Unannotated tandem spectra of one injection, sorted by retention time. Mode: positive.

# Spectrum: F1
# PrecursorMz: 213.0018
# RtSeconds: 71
- 97.9942 -> 15
- 106.9981 -> 20
- 116.0068 -> 5
- 117.0017 -> 5
- 125.0049 -> 6
- 134.9761 -> 6
- 135.0498 -> 18
- 136.9999 -> 100
- 137.1258 -> 6
- 137.9990 -> 5
- 146.0063 -> 32
- 176.0052 -> 10
- 182.8531 -> 4
- 211.1214 -> 5

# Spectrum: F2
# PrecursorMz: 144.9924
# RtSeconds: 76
- 97.9931 -> 88
- 104.0070 -> 15
- 104.9819 -> 18
- 105.9791 -> 100
- 106.9985 -> 83
- 107.9936 -> 15
- 113.9867 -> 10
- 114.9839 -> 88
- 116.0031 -> 24
- 116.9088 -> 10
- 123.9895 -> 27
- 125.0093 -> 13
- 134.9183 -> 13
- 137.0000 -> 26

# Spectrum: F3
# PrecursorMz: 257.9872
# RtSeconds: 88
- 102.9455 -> 9
- 117.0039 -> 5
- 122.1068 -> 6
- 134.9550 -> 33
- 135.8872 -> 9
- 152.9684 -> 5
- 162.9728 -> 5
- 178.9454 -> 100
- 179.9580 -> 12
- 196.9525 -> 16
- 197.9627 -> 7
- 212.9611 -> 8
- 214.9202 -> 7
- 230.9679 -> 5

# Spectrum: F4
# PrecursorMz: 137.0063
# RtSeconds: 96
- 88.0075 -> 9
- 90.9842 -> 15
- 97.9933 -> 90
- 99.9864 -> 8
- 100.9979 -> 9
- 103.8724 -> 7
- 105.9807 -> 9
- 106.9983 -> 100
- 109.0064 -> 7
- 110.9968 -> 7
- 116.0044 -> 81
- 116.9478 -> 7
- 118.9450 -> 8
- 125.0114 -> 8

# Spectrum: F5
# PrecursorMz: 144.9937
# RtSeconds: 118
- 89.0657 -> 10
- 97.9922 -> 100
- 105.9795 -> 44
- 106.9982 -> 62
- 108.0075 -> 10
- 114.9836 -> 42
- 115.9827 -> 21
- 116.0045 -> 22
- 117.0018 -> 11
- 122.0167 -> 10
- 123.9918 -> 35
- 125.0099 -> 10
- 134.9149 -> 15
- 136.9978 -> 29

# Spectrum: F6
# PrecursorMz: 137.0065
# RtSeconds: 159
- 90.9844 -> 10
- 96.0447 -> 10
- 97.9614 -> 7
- 97.9934 -> 78
- 98.9930 -> 13
- 106.9983 -> 100
- 113.0318 -> 7
- 116.0038 -> 87
- 119.9981 -> 8
- 122.0563 -> 8
- 126.0418 -> 12
- 133.9953 -> 10
- 134.0667 -> 9
- 134.9821 -> 8

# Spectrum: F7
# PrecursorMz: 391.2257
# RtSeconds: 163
- 193.0842 -> 52
- 249.1017 -> 39
- 259.1306 -> 83
- 275.1257 -> 48
- 277.1409 -> 36
- 291.1583 -> 42
- 304.1716 -> 37
- 314.9505 -> 35
- 321.1729 -> 37
- 334.0871 -> 37
- 357.1568 -> 32
- 359.1766 -> 100
- 373.1983 -> 39
- 389.1903 -> 60

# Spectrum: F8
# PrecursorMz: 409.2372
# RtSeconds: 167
- 193.0817 -> 61
- 203.0990 -> 22
- 221.1157 -> 25
- 233.1102 -> 22
- 245.1116 -> 36
- 275.1247 -> 28
- 276.1329 -> 28
- 277.1388 -> 78
- 278.1380 -> 23
- 293.1306 -> 28
- 375.2088 -> 31
- 377.1933 -> 33
- 391.2003 -> 24
- 407.2023 -> 100

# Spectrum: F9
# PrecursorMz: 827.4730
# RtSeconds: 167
- 175.0710 -> 6
- 193.0823 -> 13
- 194.0872 -> 4
- 275.1261 -> 4
- 293.1364 -> 37
- 391.2060 -> 5
- 393.1923 -> 7
- 409.2201 -> 5
- 423.1919 -> 4
- 425.2135 -> 100
- 426.2174 -> 29
- 427.2245 -> 9
- 428.2299 -> 5
- 441.2003 -> 5

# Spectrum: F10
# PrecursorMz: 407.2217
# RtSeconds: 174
- 193.0818 -> 28
- 247.1255 -> 15
- 249.1070 -> 10
- 275.1237 -> 100
- 276.1267 -> 11
- 277.1409 -> 27
- 293.1357 -> 22
- 373.1587 -> 11
- 373.1968 -> 13
- 375.1772 -> 41
- 376.1804 -> 11
- 377.1940 -> 18
- 405.1829 -> 11
- 405.2239 -> 10

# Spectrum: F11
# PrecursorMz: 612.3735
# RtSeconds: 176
- 160.0723 -> 12
- 166.0932 -> 14
- 171.1128 -> 14
- 190.0838 -> 25
- 195.1343 -> 15
- 204.1006 -> 16
- 224.0900 -> 13
- 246.1455 -> 13
- 310.1986 -> 14
- 311.1963 -> 13
- 575.3022 -> 15
- 594.3409 -> 100
- 595.3434 -> 60
- 610.3252 -> 26

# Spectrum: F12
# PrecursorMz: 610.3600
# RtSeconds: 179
- 208.0993 -> 55
- 244.1292 -> 82
- 245.1346 -> 33
- 263.1472 -> 34
- 294.1640 -> 40
- 299.1615 -> 37
- 326.1997 -> 72
- 409.2319 -> 100
- 560.2969 -> 67
- 574.3073 -> 46
- 578.3091 -> 54
- 579.3055 -> 36
- 592.3212 -> 61
- 593.3259 -> 35

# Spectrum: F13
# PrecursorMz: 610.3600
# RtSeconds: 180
- 116.0699 -> 48
- 184.0954 -> 28
- 200.1267 -> 26
- 244.1302 -> 30
- 263.1391 -> 22
- 276.1572 -> 51
- 294.1698 -> 29
- 409.2309 -> 47
- 560.2886 -> 41
- 574.3120 -> 47
- 575.3144 -> 28
- 578.3073 -> 54
- 592.3194 -> 100
- 593.3248 -> 23

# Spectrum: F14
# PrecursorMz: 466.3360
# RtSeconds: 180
- 157.1014 -> 16
- 158.0808 -> 14
- 159.1168 -> 19
- 199.1455 -> 22
- 227.1442 -> 15
- 229.1600 -> 16
- 281.1870 -> 15
- 337.2511 -> 47
- 338.2581 -> 16
- 412.2812 -> 100
- 413.2887 -> 39
- 430.2946 -> 52
- 431.2944 -> 37
- 448.3055 -> 19

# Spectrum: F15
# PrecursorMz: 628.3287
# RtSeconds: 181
- 137.0930 -> 28
- 184.0945 -> 20
- 245.1352 -> 23
- 280.1055 -> 22
- 346.1595 -> 23
- 356.1277 -> 19
- 373.1529 -> 24
- 391.2091 -> 24
- 549.0042 -> 28
- 608.3573 -> 27
- 614.2845 -> 75
- 616.2910 -> 100
- 625.3045 -> 27
- 626.3342 -> 21

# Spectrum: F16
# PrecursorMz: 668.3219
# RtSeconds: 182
- 242.0984 -> 14
- 295.1256 -> 26
- 321.1406 -> 13
- 325.1337 -> 28
- 339.1526 -> 79
- 340.1533 -> 17
- 378.1592 -> 17
- 422.1884 -> 100
- 423.1919 -> 23
- 585.2521 -> 29
- 586.2589 -> 13
- 587.2520 -> 13
- 632.3157 -> 75
- 633.3157 -> 24

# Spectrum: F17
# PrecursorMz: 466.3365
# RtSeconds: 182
- 131.0833 -> 9
- 157.0987 -> 10
- 159.1140 -> 12
- 199.1460 -> 12
- 209.1315 -> 13
- 213.1614 -> 12
- 227.1460 -> 13
- 337.2512 -> 28
- 412.2832 -> 100
- 413.2855 -> 31
- 430.2927 -> 54
- 431.2990 -> 19
- 448.3052 -> 22
- 449.3000 -> 8

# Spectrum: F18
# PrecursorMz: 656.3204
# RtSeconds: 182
- 240.0878 -> 14
- 242.0971 -> 39
- 298.1217 -> 13
- 325.1334 -> 100
- 326.1428 -> 21
- 410.1935 -> 15
- 488.1263 -> 15
- 503.2445 -> 13
- 517.2448 -> 14
- 535.2617 -> 30
- 571.2307 -> 20
- 573.2528 -> 30
- 620.3185 -> 20
- 633.3323 -> 14

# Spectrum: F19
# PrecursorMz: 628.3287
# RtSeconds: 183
- 121.1016 -> 19
- 167.0643 -> 19
- 177.1258 -> 31
- 223.0961 -> 19
- 224.0439 -> 26
- 259.0983 -> 18
- 281.0639 -> 18
- 333.1459 -> 18
- 432.1277 -> 18
- 477.2826 -> 18
- 596.2737 -> 22
- 614.2857 -> 18
- 616.2975 -> 100
- 625.3361 -> 32

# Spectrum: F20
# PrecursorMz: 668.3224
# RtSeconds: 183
- 242.0985 -> 10
- 249.0845 -> 21
- 295.1266 -> 15
- 325.1342 -> 20
- 339.1524 -> 95
- 340.1559 -> 25
- 378.1580 -> 10
- 422.1890 -> 100
- 423.1902 -> 19
- 576.2530 -> 11
- 585.2520 -> 28
- 632.3121 -> 52
- 633.3210 -> 27
- 650.2642 -> 12

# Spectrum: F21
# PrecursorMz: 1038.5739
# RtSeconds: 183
- 261.1436 -> 5
- 391.2107 -> 5
- 393.2226 -> 20
- 394.2300 -> 4
- 422.1891 -> 3
- 624.2650 -> 2
- 632.3160 -> 10
- 633.3096 -> 4
- 646.2988 -> 2
- 668.2914 -> 100
- 669.2916 -> 34
- 670.2891 -> 27
- 671.2921 -> 12
- 672.2957 -> 5

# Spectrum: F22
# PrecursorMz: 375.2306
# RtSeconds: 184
- 193.0830 -> 38
- 245.1490 -> 48
- 261.1460 -> 66
- 277.1393 -> 52
- 316.0862 -> 71
- 340.0832 -> 46
- 343.1860 -> 100
- 345.2029 -> 76
- 357.2003 -> 72
- 358.0964 -> 62
- 359.2161 -> 78
- 360.2307 -> 36
- 373.1951 -> 41
- 373.2202 -> 36

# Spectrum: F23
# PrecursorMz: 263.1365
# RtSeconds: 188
- 92.0561 -> 20
- 149.0944 -> 21
- 152.0641 -> 20
- 159.1142 -> 28
- 163.1121 -> 20
- 167.1072 -> 21
- 183.1172 -> 22
- 186.9510 -> 31
- 197.1182 -> 29
- 201.0891 -> 21
- 243.1318 -> 23
- 247.1641 -> 25
- 261.1299 -> 100
- 261.1821 -> 41

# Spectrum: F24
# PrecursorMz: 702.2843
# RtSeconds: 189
- 293.1113 -> 16
- 337.1331 -> 38
- 338.1320 -> 21
- 377.2250 -> 17
- 394.2232 -> 18
- 420.1720 -> 41
- 421.1780 -> 24
- 547.2568 -> 17
- 583.2339 -> 45
- 630.2966 -> 100
- 631.3032 -> 35
- 666.2712 -> 64
- 667.2746 -> 30
- 668.2743 -> 38

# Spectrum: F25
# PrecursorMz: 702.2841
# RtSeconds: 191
- 222.0717 -> 15
- 293.1141 -> 16
- 334.1555 -> 18
- 337.1356 -> 40
- 420.1733 -> 53
- 514.1967 -> 18
- 516.2263 -> 17
- 533.2355 -> 16
- 583.2379 -> 38
- 630.2990 -> 65
- 631.3013 -> 32
- 666.2732 -> 100
- 667.2775 -> 25
- 668.2678 -> 45

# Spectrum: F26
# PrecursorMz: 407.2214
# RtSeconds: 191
- 181.0470 -> 53
- 193.0830 -> 69
- 207.0607 -> 57
- 229.1193 -> 62
- 261.1507 -> 100
- 262.1496 -> 54
- 273.1082 -> 61
- 275.1265 -> 83
- 303.1624 -> 52
- 329.1725 -> 62
- 357.1630 -> 67
- 373.1962 -> 71
- 375.1744 -> 94
- 376.1763 -> 57

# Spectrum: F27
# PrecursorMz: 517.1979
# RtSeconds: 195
- 151.0255 -> 10
- 193.0811 -> 28
- 205.1075 -> 11
- 206.1273 -> 14
- 257.1222 -> 10
- 283.0929 -> 10
- 305.1679 -> 10
- 329.1077 -> 11
- 358.1101 -> 11
- 363.0155 -> 10
- 425.2911 -> 10
- 429.1910 -> 11
- 437.2508 -> 100
- 438.2519 -> 24

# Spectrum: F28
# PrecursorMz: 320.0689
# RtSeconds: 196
- 103.0525 -> 14
- 153.0715 -> 12
- 156.0911 -> 12
- 160.1353 -> 14
- 162.9719 -> 100
- 166.0676 -> 11
- 194.1028 -> 13
- 201.0442 -> 13
- 216.0800 -> 12
- 240.9842 -> 57
- 244.9758 -> 12
- 263.0860 -> 15
- 277.0617 -> 16
- 318.0589 -> 31

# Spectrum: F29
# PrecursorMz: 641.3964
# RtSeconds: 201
- 163.0856 -> 44
- 199.1806 -> 36
- 207.1109 -> 36
- 229.1291 -> 70
- 241.1596 -> 36
- 267.0812 -> 41
- 277.0944 -> 39
- 291.1668 -> 42
- 343.1946 -> 42
- 353.1039 -> 45
- 444.2222 -> 51
- 535.2845 -> 100
- 536.2867 -> 56
- 628.2989 -> 76

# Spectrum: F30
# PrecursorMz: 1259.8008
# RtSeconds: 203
- 361.2318 -> 2
- 366.1508 -> 2
- 382.1495 -> 2
- 438.2753 -> 4
- 550.3105 -> 3
- 571.1461 -> 2
- 641.0613 -> 3
- 641.3668 -> 100
- 642.1415 -> 2
- 642.1768 -> 2
- 642.3729 -> 42
- 643.3721 -> 12
- 643.4938 -> 2
- 644.3718 -> 3

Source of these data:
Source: Cyanobacteria
Acquired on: maXis
Preparation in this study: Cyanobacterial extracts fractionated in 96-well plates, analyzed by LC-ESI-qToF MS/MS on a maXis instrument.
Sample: method: LC-ESI-qToF MS/MS, maXis
Title: Cyanobacteria
Repository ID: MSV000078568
